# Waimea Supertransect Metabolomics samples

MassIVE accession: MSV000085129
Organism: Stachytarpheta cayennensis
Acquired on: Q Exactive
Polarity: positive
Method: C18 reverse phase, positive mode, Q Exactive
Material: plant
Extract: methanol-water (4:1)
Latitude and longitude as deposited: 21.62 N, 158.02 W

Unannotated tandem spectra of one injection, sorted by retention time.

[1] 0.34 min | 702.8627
226.9515 (100) 158.9641 (62) 90.9772 (45) 362.9262 (15)

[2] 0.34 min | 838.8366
226.9514 (100) 158.9642 (56) 90.9771 (34) 362.9268 (20)
430.9131 (12)

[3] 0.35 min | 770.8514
226.9515 (100) 158.9641 (53) 90.9772 (39) 362.9261 (17)
430.9115 (6)

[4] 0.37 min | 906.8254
226.9514 (100) 158.9641 (55) 90.9771 (32) 362.9267 (21)
430.9134 (16) 498.8979 (4)

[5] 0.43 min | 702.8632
226.9514 (100) 158.9641 (56) 90.9772 (47) 362.9262 (16)
294.9391 (4)

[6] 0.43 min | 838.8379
226.9514 (100) 158.9640 (55) 90.9771 (34) 362.9261 (21)
430.9140 (14)

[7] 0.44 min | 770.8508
226.9514 (100) 158.9641 (56) 90.9771 (44) 362.9261 (15)
430.9132 (7)

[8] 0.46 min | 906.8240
226.9515 (100) 158.9642 (55) 90.9772 (34) 362.9258 (18)
430.9137 (14)

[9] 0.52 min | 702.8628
226.9515 (100) 158.9641 (56) 90.9772 (42) 362.9259 (14)
294.9386 (4)

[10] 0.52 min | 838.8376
226.9515 (100) 158.9641 (48) 90.9772 (34) 362.9262 (19)
430.9137 (12) 294.9380 (5)

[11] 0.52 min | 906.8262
226.9515 (100) 158.9641 (51) 90.9771 (37) 362.9263 (18)
430.9142 (17) 294.9403 (5)

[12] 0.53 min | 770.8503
226.9515 (100) 158.9641 (51) 90.9772 (44) 362.9264 (15)
430.9127 (7)

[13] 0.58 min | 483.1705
483.1696 (100) 451.1436 (23) 387.1814 (11) 265.1096 (5)
419.2071 (5) 327.1601 (4) 297.1360 (4) 297.0997 (4)
453.1618 (3) 329.1244 (2) 277.1270 (2) 391.1236 (1)
452.1485 (1) 276.1224 (1) 389.1961 (1)

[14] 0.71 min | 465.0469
381.0794 (100) 122.9247 (46) 298.9928 (35) 259.0002 (24)
148.9404 (23) 136.9403 (18) 166.9506 (11) 94.9300 (8)
305.0179 (8) 208.9610 (7) 465.0531 (7) 421.0697 (6)
419.0359 (6) 241.0236 (5) 256.9821 (4)

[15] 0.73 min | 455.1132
455.1138 (100) 427.1156 (62) 218.0341 (30) 247.0002 (21)
229.0471 (11) 405.0950 (8) 437.1225 (8) 423.0713 (7)
247.0378 (7) 231.0627 (7) 208.0968 (6) 247.1297 (6)
198.0284 (5) 112.8964 (5) 232.0980 (4) 411.1291 (4)
373.0684 (4) 233.1007 (4) 409.1257 (4) 199.0375 (4)
405.1528 (3) 249.0746 (3)

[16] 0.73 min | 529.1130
529.1085 (100) 445.1102 (20) 84.9118 (15) 497.0867 (10)
277.0469 (8) 367.1109 (7) 217.0472 (7) 361.0888 (6)
291.0243 (4) 511.0943 (4) 485.1162 (4) 365.1017 (3)
331.0958 (3) 366.1055 (3) 116.0705 (3) 497.1426 (2)
437.1190 (2) 469.1446 (2) 259.0565 (2) 323.0520 (2)
276.0388 (2) 292.0344 (1)

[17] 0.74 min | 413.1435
413.1421 (100) 207.0652 (91) 175.0390 (38) 193.0496 (30)
147.0440 (19) 363.0862 (16) 303.0649 (15) 251.0887 (10)
191.0704 (8) 275.0698 (5) 165.0547 (5) 331.0598 (5)
335.0912 (4)

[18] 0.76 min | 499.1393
261.0523 (100) 467.1106 (51) 499.1377 (38) 439.1153 (11)
435.0854 (8) 245.0212 (5) 407.0900 (4)

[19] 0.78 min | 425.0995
210.0842 (100) 425.1015 (74) 209.0809 (73) 178.0580 (28)
196.0684 (21) 177.0547 (19) 195.0653 (14) 397.1041 (12)
149.0599 (9) 150.0630 (8) 333.0770 (6) 218.0349 (6)
245.1161 (5) 203.0524 (4)

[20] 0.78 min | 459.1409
251.0677 (100) 459.1415 (55) 247.0367 (46) 251.0891 (9)

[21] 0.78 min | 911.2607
467.1317 (100) 261.0514 (15) 435.1049 (14) 483.1052 (12)
423.1411 (11) 245.0209 (9) 391.1153 (7) 499.1390 (7)
379.1513 (6)

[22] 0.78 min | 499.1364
261.0522 (100) 467.1102 (57) 499.1366 (36) 439.1153 (14)
435.0834 (10) 407.0891 (6) 245.0208 (5)

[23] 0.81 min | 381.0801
381.0798 (100) 303.0652 (12) 191.0704 (11) 363.0860 (8)
275.0701 (6) 159.0443 (4) 331.0594 (4) 248.0925 (3)
219.0266 (3) 247.0758 (3) 307.0944 (2) 349.1053 (2)
335.0889 (2) 321.1104 (2) 208.0961 (2) 219.0798 (2)
289.0839 (2) 281.1159 (1) 189.0548 (1) 201.0162 (1)
203.0704 (1) 279.1001 (1)

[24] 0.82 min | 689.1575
527.1586 (100) 689.1546 (96) 276.0395 (21) 451.1447 (18)
451.0797 (13) 365.1053 (13) 245.0208 (12) 452.0891 (11)
657.1250 (10) 246.0295 (8) 483.1081 (5) 645.1727 (5)
275.0327 (5) 482.0968 (4)

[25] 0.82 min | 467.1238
261.0520 (100) 287.0077 (24) 435.1035 (22) 245.0210 (16)
423.1437 (15) 391.1150 (14) 379.1522 (13) 439.1145 (7)
191.0703 (7) 229.0464 (7) 136.9404 (5)

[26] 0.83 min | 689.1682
527.1584 (100) 451.1437 (13) 365.1064 (13) 276.0403 (8)
245.0215 (6) 451.0784 (6) 452.0891 (6) 625.1762 (4)

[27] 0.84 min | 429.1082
191.0704 (100) 217.0471 (27) 159.0442 (27) 221.0807 (26)
189.0546 (26) 397.1285 (25) 190.0626 (23) 365.1021 (21)
249.0719 (7) 347.0913 (6) 175.0388 (5) 161.0596 (5)
248.8959 (5) 193.0859 (5) 131.0493 (4)

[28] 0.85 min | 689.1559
527.1583 (100) 365.1061 (11) 451.1428 (11) 276.0389 (8)
245.0210 (6) 452.0851 (6) 451.0786 (5) 625.1744 (5)

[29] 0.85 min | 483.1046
483.1052 (100) 245.0784 (66) 451.1371 (20) 217.0837 (19)
213.0518 (10) 451.0784 (8) 439.1145 (5) 423.1418 (4)
419.1115 (3)

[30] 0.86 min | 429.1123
191.0703 (100) 217.0472 (66) 189.0548 (31) 159.0442 (28)
397.1284 (24) 221.0808 (24) 190.0624 (21) 365.1023 (20)
249.0730 (20) 248.8958 (16) 267.0833 (10) 203.0526 (9)
231.0630 (9) 249.0351 (7) 347.0947 (6) 175.0401 (6)
207.0670 (5) 161.0612 (5) 305.0836 (5) 185.0439 (4)
94.9306 (4) 131.0501 (4)
